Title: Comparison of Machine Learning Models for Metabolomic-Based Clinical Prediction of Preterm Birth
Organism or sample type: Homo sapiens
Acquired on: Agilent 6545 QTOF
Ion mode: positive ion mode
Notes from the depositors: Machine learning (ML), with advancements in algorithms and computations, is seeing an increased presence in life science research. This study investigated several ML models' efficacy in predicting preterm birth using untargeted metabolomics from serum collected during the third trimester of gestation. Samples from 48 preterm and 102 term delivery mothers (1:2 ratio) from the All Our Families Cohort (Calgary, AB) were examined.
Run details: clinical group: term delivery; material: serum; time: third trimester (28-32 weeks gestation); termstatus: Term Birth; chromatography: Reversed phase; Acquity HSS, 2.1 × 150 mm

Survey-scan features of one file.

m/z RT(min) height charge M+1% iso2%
224.603 8.39 2.8e3 2 32 -
311.145 8.39 1.7e3 - - -
476.185 8.39 1.7e3 - - -
453.179 8.39 1.6e3 - - -
459.195 8.39 1.1e3 - - -
470.168 8.39 8.7e2 - - -
407.182 8.39 2.3e3 1 23 -
221.117 8.39 1.5e3 - - -
476.294 8.39 1.4e3 2 60 -
208.065 8.39 1.1e3 - - -
333.166 8.40 3.9e3 1 16 -
449.213 8.40 1.4e3 1 25 -
388.200 8.40 1.1e3 2 47 -
452.188 8.40 1.0e3 - - -
365.155 8.40 8.7e2 - - -
175.111 8.40 7.8e2 - - -
472.301 8.40 2.5e3 1 27 -
277.178 8.40 2.0e3 1 19 -
251.162 8.40 1.2e3 - - -
233.590 8.40 1.0e3 - - -
210.062 8.40 7.7e2 - - -
450.320 8.41 2.4e3 1 30 -
414.297 8.41 1.4e3 1 28 -
315.135 8.41 8.1e2 - - -
178.580 8.41 7.0e2 - - -
531.218 8.42 1.6e3 - - -
275.161 8.42 1.4e3 - - -
269.171 8.42 1.4e3 - - -
455.223 8.42 8.3e2 - - -
151.538 8.42 4.1e3 2 19 -
467.166 8.42 1.5e3 - - -
307.048 8.42 1.3e3 - - -
549.359 8.43 5.4e3 1 21 -
137.522 8.43 7.9e2 - - -
544.403 8.43 7.2e2 - - -
223.096 8.43 4.8e3 1 14 -
463.230 8.43 7.4e2 - - -
114.502 8.43 7.1e2 - - -
299.182 8.44 2.2e3 - - -
454.281 8.44 1.3e3 - - -
360.177 8.44 1.3e3 - - -
178.058 8.44 7.0e2 - - -
379.208 8.45 4.7e3 1 21 -
209.117 8.45 9.0e2 - - -
251.127 8.46 1.3e3 - - -
316.320 8.46 9.0e2 - - -
301.176 8.46 8.0e2 - - -
500.377 8.46 9.7e2 - - -
437.192 8.47 2.5e3 1 22 -
349.161 8.47 8.1e2 - - -
313.175 8.47 6.8e2 - - -
439.229 8.47 4.9e3 - - -
255.158 8.47 1.7e3 - - -
173.078 8.47 1.2e3 - - -
417.246 8.47 7.1e2 - - -
281.172 8.48 1.2e3 - - -
432.268 8.48 1.0e3 - - -
228.101 8.48 7.8e2 - - -
440.232 8.49 1.0e3 - - -
411.197 8.49 8.4e2 - - -
319.150 8.51 3.1e3 1 14 -
462.310 8.52 1.6e3 - - -
332.315 8.53 2.0e3 1 20 -
153.127 8.53 9.4e2 - - -
171.138 8.53 9.3e2 - - -
410.254 8.53 7.2e2 2 47 -
331.150 8.54 1.8e3 1 19 -
295.188 8.54 8.1e2 - - -
431.200 8.54 6.9e2 - - -
231.135 8.55 4.3e3 1 13 -
213.096 8.55 3.7e3 2 21 -
277.140 8.55 2.2e3 1 14 -
128.951 8.55 2.2e3 - - -
404.262 8.55 8.2e2 - - -
335.218 8.55 6.8e2 - - -
176.143 8.55 4.8e3 1 13 -
483.255 8.55 9.1e2 - - -
423.233 8.55 8.8e2 - - -
425.183 8.55 7.5e2 - - -
317.171 8.55 6.8e2 - - -
233.608 8.56 1.6e3 2 29 -
121.088 8.56 7.9e2 - - -
305.171 8.56 1.2e3 - - -
456.351 8.56 1.0e3 - - -
305.207 8.57 8.0e2 - - -
331.223 8.57 7.7e2 - - -
221.151 8.58 2.1e3 - - -
303.156 8.58 1.6e3 - - -
186.185 8.58 8.3e2 - - -
439.228 8.59 3.8e3 - - -
321.166 8.60 8.7e2 - - -
615.380 8.60 8.5e2 - - -
96.960 8.61 1.2e3 - - -
207.135 8.61 1.2e3 - - -
160.956 8.61 8.3e2 - - -
445.198 8.62 1.4e3 - - -
593.868 8.62 7.6e2 - - -
195.583 8.63 2.6e3 2 23 -
308.124 8.63 9.3e2 - - -
315.155 8.63 1.6e3 1 22 -
355.148 8.63 1.1e3 - - -
209.117 8.63 8.9e2 - - -
571.354 8.64 1.0e3 - - -
332.315 8.64 1.6e3 - - -
447.273 8.65 1.1e3 - - -
329.004 8.65 6.7e2 - - -
373.254 8.66 3.6e3 1 17 -
251.163 8.66 2.9e3 1 13 -
350.985 8.66 1.8e3 - - -
407.202 8.67 2.1e3 1 19 -
289.176 8.67 1.4e3 - - -
135.080 8.67 1.0e3 - - -
523.300 8.67 8.3e2 - - -
119.086 8.67 8.2e2 - - -
348.988 8.67 1.9e3 - - -
417.223 8.67 1.0e3 - - -
212.201 8.67 8.4e2 - - -
519.312 8.67 8.1e2 - - -
365.192 8.67 7.5e2 - - -
239.125 8.67 7.3e2 - - -
339.213 8.68 2.2e3 - - -
469.286 8.68 8.6e2 2 48 -
549.843 8.70 7.5e2 2 40 -
186.956 8.71 1.4e3 - - -
184.590 8.71 1.4e3 - - -
164.077 8.71 1.1e3 - - -
316.187 8.71 3.4e3 1 20 -
345.202 8.71 2.4e3 1 21 -
301.251 8.71 1.0e3 - - -
271.189 8.71 1.0e3 - - -
361.257 8.72 3.9e3 1 23 -
200.106 8.72 2.0e3 2 27 -
257.174 8.72 1.5e3 - - -
475.286 8.72 8.2e2 - - -
343.246 8.72 4.6e3 1 16 -
517.275 8.72 2.4e3 1 26 -
267.124 8.73 7.6e2 - - -
425.260 8.73 1.5e3 - - -
363.176 8.74 5.4e3 1 16 -
324.216 8.74 8.3e2 - - -
195.583 8.75 5.1e3 2 19 -
355.148 8.75 1.1e3 - - -
527.328 8.75 9.9e2 1 38 -
390.157 8.76 8.2e2 - - -
235.166 8.76 1.1e3 - - -
216.096 8.76 7.1e2 - - -
381.234 8.77 1.8e3 - - -
379.171 8.77 1.0e3 - - -
309.159 8.77 2.8e3 1 20 -
403.247 8.78 1.9e3 2 36 -
279.155 8.78 1.3e3 - - -
739.479 8.78 1.1e3 1 37 -
468.306 8.80 2.2e3 1 25 -
407.181 8.80 1.9e3 1 24 -
295.152 8.80 1.4e3 1 29 -
253.631 8.80 7.2e2 - - -
453.178 8.80 6.8e2 - - -
369.226 8.81 3.2e3 1 23 -
386.252 8.81 3.1e3 1 20 -
224.603 8.81 1.4e3 2 37 -
381.735 8.81 7.3e2 - - -
351.215 8.82 2.1e3 1 22 -
329.228 8.82 1.9e3 - - -
759.426 8.82 1.6e3 1 38 -
313.164 8.82 1.6e3 1 16 -
398.240 8.82 1.0e3 1 28 -
221.117 8.82 8.5e2 - - -
490.289 8.82 8.4e2 - - -
167.078 8.82 8.0e2 - - -
257.112 8.82 7.3e2 - - -
412.319 8.83 3.3e3 1 26 -
505.316 8.83 9.6e2 2 54 -
195.137 8.83 9.0e2 - - -
146.564 8.83 7.7e2 - - -
695.453 8.83 2.4e3 1 33 -
453.244 8.84 4.5e3 1 21 -
431.261 8.84 1.5e3 - - -
283.129 8.84 9.7e2 - - -
319.187 8.84 9.1e2 - - -
163.585 8.84 2.0e3 2 21 -
483.302 8.84 8.0e2 - - -
331.142 8.84 7.2e2 - - -
777.393 8.85 3.0e3 1 32 -
335.145 8.85 8.5e2 - - -
172.169 8.85 8.1e2 - - -
299.221 8.85 1.0e3 - - -
317.231 8.85 7.7e2 - - -
233.586 8.86 1.8e3 2 31 -
254.100 8.86 9.8e2 - - -
160.562 8.87 3.2e3 2 19 -
181.075 8.87 1.4e3 2 24 -
651.427 8.89 4.1e3 1 25 -
517.275 8.90 7.0e2 - - -
157.083 8.91 1.4e3 - - -
347.181 8.91 1.2e3 - - -
323.146 8.91 1.1e3 - - -
449.213 8.92 3.8e3 1 21 -
325.162 8.92 2.4e3 1 16 -
296.161 8.92 1.6e3 - - -
363.212 8.92 7.4e2 - - -
335.182 8.93 3.7e3 1 20 -
409.214 8.93 7.9e2 - - -
345.202 8.93 1.5e3 - - -
267.156 8.93 1.5e3 1 17 -
365.192 8.93 1.2e3 - - -
483.255 8.93 1.1e3 1 37 -
251.197 8.93 1.0e3 - - -
501.175 8.93 9.4e2 - - -
423.197 8.93 7.6e2 - - -
359.218 8.94 4.1e3 1 23 -
289.137 8.94 3.3e3 1 16 -
569.327 8.94 1.9e3 1 30 -
257.114 8.94 1.1e3 - - -
297.109 8.94 2.2e3 1 16 -
353.094 8.94 1.3e3 - - -
369.127 8.94 1.1e3 - - -
361.195 8.94 9.5e2 - - -
220.933 8.94 8.6e2 - - -
355.213 8.94 7.0e2 - - -
125.986 8.95 3.7e3 - - -
241.176 8.95 3.6e3 1 13 -
90.976 8.95 2.9e3 - - -
238.110 8.95 2.6e3 - - -
243.941 8.95 1.1e3 - - -
288.921 8.95 1.1e3 - - -
396.240 8.95 9.7e2 - - -
421.119 8.95 9.2e2 - - -
602.445 8.95 8.8e2 1 32 -
265.072 8.95 6.9e2 - - -
353.132 8.95 4.3e3 1 14 -
299.080 8.95 2.7e3 - - -
278.208 8.95 2.5e3 1 19 -
271.086 8.95 2.4e3 1 14 33
197.085 8.95 2.2e3 - - -
244.128 8.95 1.9e3 - - -
203.102 8.95 1.9e3 - - -
243.090 8.95 1.2e3 - - -
519.252 8.95 1.0e3 - - -
380.255 8.95 8.1e2 - - -
353.192 8.96 2.6e3 1 20 -
284.116 8.96 8.5e2 - - -
299.105 8.96 8.3e2 - - -
343.186 8.96 8.2e2 - - -
447.195 8.96 3.3e3 1 20 -
327.192 8.96 1.5e3 1 21 -
341.132 8.96 1.1e3 - - -
426.253 8.96 8.3e2 - - -
520.320 8.96 8.3e2 - - -
623.340 8.96 7.4e2 - - -
357.202 8.97 2.4e3 1 19 -
297.145 8.97 2.4e3 1 13 -
319.150 8.97 1.9e3 1 14 -
465.244 8.98 1.4e3 1 29 -
518.322 8.98 1.3e3 - - -
645.323 8.98 1.0e3 1 34 -
191.179 8.98 9.5e2 - - -
420.258 8.98 1.7e3 - - -
361.161 8.98 1.2e3 - - -
540.304 8.98 6.8e2 - - -
209.189 8.99 2.0e3 1 19 -
235.166 8.99 1.1e3 - - -
274.179 8.99 7.1e2 - - -
498.808 8.99 8.7e2 - - -
281.137 8.99 6.7e2 - - -
119.085 9.00 2.2e3 - - -
564.378 9.00 2.0e3 1 19 -
600.375 9.00 8.2e2 - - -
460.268 9.01 2.9e3 1 30 -
227.082 9.01 1.6e3 2 34 -
234.148 9.01 1.0e3 - - -
253.631 9.01 5.0e3 2 26 -
558.419 9.01 1.1e3 - - -
394.225 9.01 7.9e2 - - -
498.307 9.02 1.1e3 - - -
295.189 9.03 1.8e3 1 20 -
329.207 9.03 1.9e3 1 19 -
187.585 9.03 1.3e3 2 30 -
393.222 9.04 5.2e3 - - -
298.176 9.04 9.9e2 - - -
369.226 9.05 4.5e3 1 19 -
224.603 9.05 1.6e3 - - -
310.234 9.05 1.1e3 - - -
204.090 9.05 8.7e2 - - -
186.185 9.05 1.1e3 - - -
578.361 9.06 7.2e2 2 54 -
176.143 9.06 3.9e3 1 14 -
239.161 9.06 2.6e3 - - -
321.166 9.06 1.3e3 - - -
476.293 9.08 1.8e3 2 49 -
359.218 9.08 3.0e3 1 18 -
247.166 9.08 1.4e3 - - -
451.803 9.08 8.4e2 - - -
121.088 9.09 8.0e2 - - -
520.351 9.10 2.1e3 1 18 -
122.096 9.11 1.2e3 - - -
454.281 9.11 2.3e3 2 46 -
473.816 9.11 7.2e2 - - -
514.393 9.12 1.2e3 1 32 -
190.159 9.13 2.7e3 1 15 -
333.166 9.13 9.1e2 - - -
274.179 9.13 2.0e3 1 23 -
429.790 9.14 9.2e2 2 55 -
353.192 9.14 9.1e2 - - -
323.149 9.14 1.2e3 - - -
307.223 9.14 1.1e3 - - -
266.639 9.15 1.1e3 - - -
292.189 9.15 7.0e2 - - -
494.323 9.15 3.3e3 1 21 10
278.638 9.15 2.8e3 - - -
497.270 9.15 1.8e3 1 22 -
276.195 9.15 1.1e3 - - -
516.304 9.15 1.1e3 1 32 -
540.304 9.16 3.2e3 1 26 -
432.268 9.16 3.0e3 1 14 -
279.192 9.16 1.2e3 - - -
303.192 9.16 6.7e2 - - -
423.234 9.17 4.1e3 1 19 -
425.213 9.17 2.9e3 1 23 -
432.770 9.17 1.3e3 - - -
335.160 9.18 4.1e3 1 23 -
425.248 9.19 1.5e3 - - -
290.638 9.19 1.9e3 2 25 -
261.145 9.19 8.0e2 - - -
470.367 9.20 9.8e2 1 30 -
564.304 9.21 2.0e3 1 32 -
797.520 9.21 9.4e2 - - -
495.188 9.21 8.8e2 - - -
365.171 9.22 1.7e3 1 21 26
462.304 9.22 1.4e3 1 27 -
191.179 9.22 1.2e3 - - -
483.225 9.22 1.9e3 1 19 -
489.241 9.22 1.4e3 1 26 -
257.174 9.22 9.0e2 - - -
427.267 9.23 2.7e3 1 26 -
235.167 9.23 1.3e3 - - -
407.777 9.23 1.2e3 - - -
332.278 9.23 1.1e3 - - -
410.255 9.24 3.4e3 1 15 -
293.207 9.24 2.5e3 1 16 -
319.187 9.24 7.8e2 - - -
306.263 9.26 3.7e3 1 16 -
311.218 9.26 3.2e3 1 15 -
397.255 9.26 1.8e3 1 23 -
410.757 9.26 1.5e3 - - -
142.976 9.26 1.3e3 - - -
593.366 9.26 7.6e2 - - -
511.286 9.27 2.2e3 - - -
571.354 9.27 9.3e2 - - -
452.275 9.27 7.3e2 - - -
186.185 9.28 2.0e3 - - -
325.175 9.28 7.8e2 - - -
753.495 9.29 2.2e3 1 34 -
227.200 9.29 1.9e3 - - -
388.242 9.30 3.0e3 2 43 -
310.200 9.30 2.1e3 - - -
265.178 9.30 7.5e2 - - -
317.169 9.30 7.2e2 - - -
295.189 9.31 2.3e3 1 20 -
381.260 9.31 1.9e3 1 26 -
305.207 9.31 1.1e3 - - -
211.132 9.31 7.0e2 - - -
239.161 9.31 1.2e3 - - -
313.199 9.31 1.1e3 - - -
111.116 9.31 1.0e3 - - -
330.225 9.31 1.0e3 - - -
351.155 9.31 9.6e2 - - -
279.098 9.31 8.1e2 - - -
127.007 9.31 7.0e2 - - -
325.197 9.32 2.8e3 - - -
301.131 9.32 8.1e2 - - -
199.169 9.32 1.3e3 - - -
275.624 9.32 7.6e2 - - -
358.257 9.32 6.8e2 - - -
148.580 9.33 1.1e3 - - -
379.171 9.33 7.6e2 - - -
359.218 9.34 1.5e3 1 25 -
549.341 9.35 1.4e3 2 55 -
347.181 9.35 9.5e2 - - -
423.234 9.35 9.3e2 - - -
104.106 9.35 7.9e2 - - -
709.469 9.36 4.9e3 - - -
326.195 9.37 1.7e3 - - -
366.228 9.37 1.1e3 2 32 -
365.171 9.38 1.5e3 1 24 -
704.513 9.38 6.9e2 - - -
511.286 9.38 2.8e3 1 29 -
710.472 9.40 1.3e3 - - -
527.328 9.40 1.7e3 2 63 -
524.851 9.40 7.4e2 - - -
335.161 9.41 3.6e3 - - -
353.228 9.41 2.6e3 1 34 -
439.263 9.42 1.7e3 1 21 -
439.228 9.43 5.0e3 1 19 -
329.207 9.43 2.2e3 1 20 -
445.197 9.43 9.4e2 - - -
417.246 9.43 6.8e2 - - -
666.446 9.43 2.0e3 - - -
92.503 9.43 6.9e2 - - -
505.315 9.44 2.6e3 - - -
349.197 9.44 2.2e3 1 20 -
